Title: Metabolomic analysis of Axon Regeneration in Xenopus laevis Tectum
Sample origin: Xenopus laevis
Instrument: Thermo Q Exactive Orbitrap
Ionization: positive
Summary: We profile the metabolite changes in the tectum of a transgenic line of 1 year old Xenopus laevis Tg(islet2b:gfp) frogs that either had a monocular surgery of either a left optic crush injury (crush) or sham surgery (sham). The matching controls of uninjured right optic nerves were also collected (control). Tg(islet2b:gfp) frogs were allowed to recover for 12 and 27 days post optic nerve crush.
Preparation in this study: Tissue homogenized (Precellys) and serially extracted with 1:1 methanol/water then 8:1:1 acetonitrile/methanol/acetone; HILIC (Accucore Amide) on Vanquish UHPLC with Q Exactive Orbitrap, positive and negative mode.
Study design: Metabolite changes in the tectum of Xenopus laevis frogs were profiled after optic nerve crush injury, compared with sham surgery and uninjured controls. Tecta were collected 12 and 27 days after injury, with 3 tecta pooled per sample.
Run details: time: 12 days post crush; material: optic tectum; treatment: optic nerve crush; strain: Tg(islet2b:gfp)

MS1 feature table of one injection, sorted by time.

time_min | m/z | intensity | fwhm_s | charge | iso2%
14.84 | 166.1071 | 7.0e4 | 5 | - | -
14.88 | 328.2320 | 1.4e5 | 6 | - | -
14.88 | 148.1328 | 1.0e5 | 6 | - | -
14.93 | 87.0920 | 5.0e5 | 3 | - | -
14.93 | 115.1229 | 1.9e5 | 3 | - | -
14.95 | 277.1132 | 9.3e5 | 4 | 1 | -
14.95 | 296.2939 | 8.9e5 | 4 | - | -
14.95 | 106.0458 | 8.8e5 | 4 | - | -
14.95 | 139.1227 | 8.7e5 | 4 | 1 | -
14.95 | 81.0452 | 7.2e5 | 4 | - | -
14.95 | 553.3120 | 7.1e5 | 4 | 1 | -
14.95 | 196.2055 | 6.8e5 | 4 | - | -
14.95 | 153.1382 | 6.8e5 | 4 | - | -
14.95 | 321.1300 | 6.8e5 | 4 | 1 | -
14.95 | 641.3643 | 6.8e5 | 4 | 1 | -
14.95 | 349.1822 | 6.8e5 | 4 | - | -
14.95 | 576.4090 | 6.8e5 | 4 | 1 | -
14.95 | 365.1562 | 6.7e5 | 4 | 1 | -
14.95 | 685.3906 | 6.7e5 | 4 | 1 | -
14.95 | 119.1179 | 6.5e5 | 4 | - | -
14.95 | 409.1822 | 6.5e5 | 4 | 1 | -
14.95 | 346.3094 | 6.2e5 | 4 | 1 | -
14.95 | 141.1383 | 6.2e5 | 4 | - | -
14.95 | 493.3122 | 6.1e5 | 4 | 1 | -
14.95 | 123.0790 | 6.1e5 | 4 | - | -
14.95 | 331.2080 | 5.7e5 | 4 | 1 | -
14.95 | 537.3382 | 5.3e5 | 4 | 1 | -
14.95 | 101.1076 | 5.2e5 | 4 | - | -
14.95 | 312.2887 | 5.0e5 | 4 | - | -
14.95 | 280.0958 | 4.9e5 | 4 | - | -
14.95 | 300.2008 | 4.6e5 | 4 | - | -
14.95 | 581.3642 | 4.5e5 | 4 | 1 | -
14.95 | 393.2082 | 4.4e5 | 4 | 1 | -
14.95 | 342.3356 | 4.4e5 | 4 | 1 | -
14.95 | 255.1559 | 4.4e5 | 4 | - | -
14.95 | 453.2082 | 4.3e5 | 4 | - | -
14.95 | 664.4610 | 4.3e5 | 4 | - | -
14.95 | 279.0831 | 4.2e5 | 4 | 1 | -
14.95 | 509.2860 | 4.0e5 | 4 | 1 | -
14.95 | 371.0911 | 4.0e5 | 4 | 1 | -
14.95 | 127.1228 | 3.8e5 | 4 | - | -
14.95 | 625.3901 | 3.8e5 | 4 | 1 | -
14.95 | 308.2421 | 3.8e5 | 5 | - | -
14.95 | 729.4167 | 3.8e5 | 4 | 1 | -
14.95 | 270.2783 | 3.7e5 | 4 | - | -
14.95 | 94.0654 | 3.7e5 | 4 | - | -
14.95 | 121.0162 | 3.5e5 | 5 | - | -
14.95 | 108.0809 | 3.4e5 | 5 | - | -
14.95 | 488.3566 | 3.3e5 | 4 | - | -
14.95 | 318.2912 | 3.2e5 | 4 | 1 | 58
14.95 | 437.2343 | 3.2e5 | 4 | 1 | -
14.95 | 204.1783 | 3.2e5 | 4 | - | -
14.95 | 108.0576 | 3.1e5 | 4 | - | -
14.95 | 122.0963 | 3.1e5 | 4 | - | -
14.95 | 318.2782 | 3.1e5 | 4 | - | -
14.95 | 336.2732 | 3.1e5 | 4 | 1 | -
14.95 | 277.1040 | 3.0e5 | 4 | - | -
14.95 | 708.4875 | 3.0e5 | 5 | 1 | -
14.95 | 497.2343 | 3.0e5 | 4 | - | -
14.95 | 773.4425 | 2.9e5 | 5 | - | -
14.95 | 141.1019 | 2.9e5 | 4 | - | -
14.95 | 314.3043 | 2.7e5 | 4 | - | -
14.95 | 280.2991 | 2.7e5 | 4 | - | -
14.95 | 621.4383 | 2.6e5 | 5 | - | -
14.95 | 81.9883 | 2.6e5 | 5 | - | -
14.95 | 449.2859 | 2.6e5 | 5 | - | -
14.95 | 348.3250 | 2.6e5 | 5 | - | -
14.95 | 71.0735 | 2.5e5 | 4 | - | -
14.95 | 330.3144 | 2.5e5 | 4 | - | -
14.95 | 387.0859 | 2.5e5 | 4 | - | -
14.95 | 117.1022 | 2.5e5 | 4 | - | -
14.95 | 202.1796 | 2.5e5 | 4 | - | -
14.95 | 106.0864 | 2.5e5 | 4 | - | -
14.95 | 254.2834 | 2.5e5 | 4 | - | -
14.95 | 160.1328 | 2.4e5 | 4 | - | -
14.95 | 116.1434 | 2.4e5 | 5 | - | -
14.95 | 752.5128 | 2.4e5 | 4 | - | -
14.95 | 541.2606 | 2.3e5 | 4 | - | -
14.95 | 228.2680 | 2.3e5 | 4 | - | -
14.95 | 669.4166 | 2.3e5 | 5 | - | -
14.95 | 251.1845 | 2.3e5 | 5 | - | -
14.95 | 129.1384 | 2.2e5 | 4 | - | -
14.95 | 713.4425 | 2.2e5 | 6 | 1 | -
14.95 | 212.1486 | 2.1e5 | 4 | - | -
14.95 | 233.2006 | 2.1e5 | 4 | - | -
14.95 | 405.0520 | 2.1e5 | 5 | - | -
14.95 | 481.2603 | 2.0e5 | 4 | - | -
14.95 | 193.1808 | 2.0e5 | 5 | - | -
14.95 | 495.0892 | 2.0e5 | 5 | - | -
14.95 | 479.0944 | 2.0e5 | 5 | - | -
14.95 | 670.4194 | 1.9e5 | 7 | - | -
14.95 | 188.1641 | 1.9e5 | 5 | - | -
14.95 | 155.1539 | 1.9e5 | 5 | - | -
14.95 | 270.3147 | 1.9e5 | 5 | - | -
14.95 | 302.2833 | 1.8e5 | 4 | - | -
14.95 | 338.1489 | 1.8e5 | 5 | - | -
14.95 | 126.1276 | 1.7e5 | 4 | - | -
14.95 | 90.0917 | 1.7e5 | 5 | - | -
14.95 | 476.3054 | 1.7e5 | 4 | - | -
14.95 | 75.0940 | 1.7e5 | 4 | - | -
14.95 | 242.2835 | 1.7e5 | 4 | - | -
14.95 | 342.1008 | 1.6e5 | 5 | - | -
14.95 | 368.4240 | 1.6e5 | 5 | - | -
14.95 | 289.1403 | 1.6e5 | 5 | - | -
14.95 | 796.5391 | 1.6e5 | 6 | - | -
14.95 | 85.0764 | 1.6e5 | 5 | - | -
14.95 | 169.1695 | 1.6e5 | 4 | - | -
14.95 | 310.2731 | 1.6e5 | 5 | - | -
14.95 | 226.0115 | 1.6e5 | 6 | - | -
14.95 | 372.2579 | 1.6e5 | 5 | - | -
14.95 | 585.2865 | 1.5e5 | 7 | - | -
14.95 | 148.1329 | 1.5e5 | 5 | - | -
14.95 | 465.2600 | 1.5e5 | 5 | - | -
14.95 | 272.2938 | 1.5e5 | 4 | - | -
14.95 | 329.1713 | 1.5e5 | 4 | - | -
14.95 | 144.1380 | 1.5e5 | 5 | - | -
14.95 | 525.2864 | 1.5e5 | 5 | - | -
14.95 | 169.1331 | 1.5e5 | 5 | - | -
14.95 | 294.9380 | 1.5e5 | 5 | - | -
14.95 | 200.2003 | 1.4e5 | 4 | - | -
14.95 | 174.1485 | 1.4e5 | 5 | - | -
14.95 | 114.0662 | 1.4e5 | 4 | - | -
14.95 | 271.1508 | 1.4e5 | 5 | - | -
14.95 | 183.1618 | 1.4e5 | 6 | - | -
14.95 | 106.0652 | 1.4e5 | 5 | - | -
14.95 | 380.2126 | 1.4e5 | 5 | - | -
14.95 | 631.2987 | 1.4e5 | 6 | - | -
14.95 | 294.2784 | 1.4e5 | 5 | - | -
14.95 | 340.3201 | 1.3e5 | 5 | - | -
14.95 | 186.1847 | 1.3e5 | 5 | - | -
14.95 | 405.2597 | 1.3e5 | 5 | - | -
14.95 | 114.1044 | 1.3e5 | 5 | - | -
14.95 | 356.3147 | 1.3e5 | 4 | - | -
14.95 | 328.3200 | 1.3e5 | 6 | - | -
14.95 | 520.3311 | 1.2e5 | 6 | - | -
14.95 | 560.4139 | 1.2e5 | 5 | - | -
14.95 | 158.9637 | 1.2e5 | 7 | - | -
14.95 | 817.4679 | 1.2e5 | 6 | - | -
14.95 | 326.3771 | 1.2e5 | 4 | - | -
14.95 | 157.1695 | 1.2e5 | 5 | - | -
14.95 | 243.1827 | 1.2e5 | 4 | - | -
14.95 | 289.1248 | 1.2e5 | 7 | - | -
14.95 | 128.1432 | 1.1e5 | 5 | - | -
14.95 | 69.0452 | 1.1e5 | 4 | - | -
14.95 | 516.3876 | 1.1e5 | 4 | - | -
14.95 | 389.2497 | 1.1e5 | 5 | - | -
14.95 | 210.1330 | 1.1e5 | 4 | - | -
14.95 | 264.1951 | 1.1e5 | 7 | - | -
14.95 | 310.9117 | 1.1e5 | 6 | - | -
14.95 | 319.2816 | 1.1e5 | 5 | - | -
14.95 | 354.2838 | 1.1e5 | 5 | - | -
14.95 | 172.1327 | 1.1e5 | 5 | - | -
14.95 | 259.1509 | 1.1e5 | 7 | - | -
14.95 | 178.1222 | 1.1e5 | 5 | - | -
14.95 | 123.0915 | 1.1e5 | 5 | - | -
14.95 | 133.0758 | 1.1e5 | 6 | - | -
14.95 | 675.3251 | 1.1e5 | 8 | - | -
14.95 | 245.0989 | 1.0e5 | 6 | - | -
14.95 | 341.2653 | 1.0e5 | 6 | - | -
14.95 | 543.2467 | 1.0e5 | 6 | - | -
14.95 | 757.4682 | 1.0e5 | 6 | - | -
14.95 | 214.2160 | 9.9e4 | 5 | - | -
14.95 | 315.1769 | 9.8e4 | 12 | - | -
14.95 | 474.2902 | 9.8e4 | 6 | - | -
14.95 | 165.1382 | 9.7e4 | 5 | - | -
14.95 | 429.3172 | 9.6e4 | 5 | - | -
14.95 | 354.1880 | 9.5e4 | 6 | - | -
14.95 | 129.1021 | 9.4e4 | 5 | - | -
14.95 | 533.3433 | 9.4e4 | 6 | - | -
14.95 | 316.3200 | 9.3e4 | 5 | - | -
14.95 | 388.3925 | 9.3e4 | 6 | - | -
14.95 | 148.9930 | 9.2e4 | 6 | - | -
14.95 | 629.3126 | 9.2e4 | 9 | - | -
14.95 | 378.1969 | 9.1e4 | 4 | - | -
14.95 | 162.1273 | 8.9e4 | 4 | - | -
14.95 | 259.1145 | 8.9e4 | 5 | - | -
14.95 | 245.1352 | 8.8e4 | 7 | - | -
14.95 | 207.2062 | 8.3e4 | 6 | - | -
14.95 | 428.3359 | 8.3e4 | 4 | - | -
14.95 | 333.1509 | 8.3e4 | 6 | - | -
14.95 | 407.0486 | 7.7e4 | 7 | - | -
14.95 | 220.2055 | 7.6e4 | 5 | - | -
14.95 | 347.1664 | 7.5e4 | 5 | - | -
14.95 | 121.9743 | 7.5e4 | 6 | - | -
14.95 | 228.1952 | 7.4e4 | 7 | - | -
14.95 | 227.1248 | 7.4e4 | 6 | - | -
14.95 | 87.7005 | 7.4e4 | 4 | - | -
14.95 | 166.1070 | 7.0e4 | 5 | - | -
14.95 | 206.1939 | 6.8e4 | 13 | - | -
